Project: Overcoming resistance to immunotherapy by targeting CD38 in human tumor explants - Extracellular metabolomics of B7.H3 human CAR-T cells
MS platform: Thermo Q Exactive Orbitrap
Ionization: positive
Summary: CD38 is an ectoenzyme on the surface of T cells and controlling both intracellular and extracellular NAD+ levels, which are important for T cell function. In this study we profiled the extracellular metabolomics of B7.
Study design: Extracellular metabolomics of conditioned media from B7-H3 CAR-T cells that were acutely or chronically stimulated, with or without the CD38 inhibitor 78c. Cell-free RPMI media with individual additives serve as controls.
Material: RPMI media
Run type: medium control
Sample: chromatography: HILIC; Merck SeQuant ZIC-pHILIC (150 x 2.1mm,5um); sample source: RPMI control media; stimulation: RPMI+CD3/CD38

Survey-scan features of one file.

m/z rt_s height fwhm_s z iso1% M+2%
302.121 427 2.2e6 7 1 8 -
192.075 427 1.9e6 7 - - -
410.104 427 1.5e6 5 1 24 -
143.082 427 1.5e6 15 1 13 -
253.067 427 1.2e6 7 - - -
398.141 427 1.1e6 9 1 24 -
303.056 427 9.7e5 6 - - -
341.083 427 8.2e5 6 - - -
539.148 427 6.5e5 5 - - -
384.113 427 6.3e5 7 - - -
140.068 427 5.2e5 8 - - -
311.147 427 5.1e5 5 - - -
322.088 427 4.9e5 7 - - -
331.064 427 4.9e5 15 - - -
142.134 427 4.7e5 17 - - -
286.033 427 4.6e5 10 - - -
451.131 427 3.5e5 5 - - -
432.087 427 3.4e5 6 - - -
95.060 427 3.2e5 60 - - -
145.097 427 3.0e5 16 - - -
189.988 427 2.9e5 8 - - -
141.066 429 3.0e6 7 - - -
119.016 429 2.3e6 17 - - -
198.087 429 1.2e6 7 - - -
198.076 429 1.1e6 7 - - -
171.077 429 1.0e6 8 - - -
126.103 429 1.0e6 8 - - -
123.055 429 9.7e5 8 - - -
118.081 429 9.4e5 8 - - -
289.090 429 9.2e5 6 - - -
259.092 429 8.7e5 8 - - -
175.108 429 8.6e5 7 - - -
144.066 429 7.2e5 7 - - -
136.043 429 7.1e5 5 - - -
152.032 429 6.7e5 6 - - -
118.072 429 5.8e5 6 - - -
242.113 429 5.8e5 8 - - -
162.076 429 5.1e5 48 - - -
355.054 429 5.1e5 6 - - -
180.066 429 5.1e5 6 - - -
272.135 429 5.1e5 7 - - -
369.111 429 4.7e5 7 - - -
307.115 429 4.5e5 6 - - -
347.090 429 3.7e5 8 - - -
152.082 429 3.2e5 10 - - -
406.244 429 2.8e5 7 - - -
117.074 430 3.0e6 3 - - -
171.090 430 2.5e6 8 1 8 -
109.076 430 1.5e6 9 - - -
201.087 430 1.4e6 7 - - -
84.044 430 1.3e6 7 - - -
295.129 430 1.3e6 7 - - -
395.097 430 1.2e6 8 - - -
80.050 430 5.0e5 13 - - -
256.093 430 4.9e5 8 - - -
184.072 430 4.7e5 6 - - -
174.087 430 3.8e5 9 - - -
96.068 430 3.4e5 11 - - -
174.113 430 3.3e5 8 - - -
284.134 430 3.3e5 7 - - -
310.125 430 3.3e5 13 - - -
109.040 430 3.1e5 5 - - -
125.084 430 2.7e5 7 - - -
192.087 430 2.7e5 5 - - -
159.113 431 2.0e6 11 - - -
96.081 431 2.0e6 11 - - -
283.117 431 1.2e6 8 - - -
123.097 431 9.7e5 11 - - -
353.119 431 8.4e5 8 - - -
260.124 431 6.2e5 6 - - -
397.093 431 4.3e5 11 - - -
196.064 431 4.3e5 5 - - -
73.078 431 4.1e5 11 - - -
201.052 431 3.8e5 9 - - -
258.108 431 3.1e5 6 - - -
97.076 431 3.0e5 6 - - -
161.092 431 3.0e5 5 - - -
188.092 431 2.8e5 9 - - -
156.102 432 2.8e6 15 - - -
157.061 432 2.2e6 8 - - -
267.123 432 8.6e5 11 - - -
344.134 432 4.2e5 8 - - -
249.112 432 3.3e5 7 - - -
356.218 433 8.0e5 7 - - -
72.083 433 6.8e5 3 - - -
216.098 433 5.4e5 18 - - -
402.212 433 4.7e5 9 - - -
400.196 433 4.1e5 11 - - -
118.121 434 1.1e6 11 - - -
170.118 435 9.1e5 8 - - -
125.090 435 8.7e5 9 - - -
118.093 435 7.5e5 11 - - -
214.108 435 4.0e5 14 - - -
300.105 437 1.4e6 16 - - -
116.103 437 1.2e6 7 - - -
242.102 437 8.7e5 9 - - -
232.118 437 8.6e5 11 - - -
200.201 437 5.9e5 18 - - -
186.149 437 4.5e5 15 - - -
157.105 437 2.7e5 13 - - -
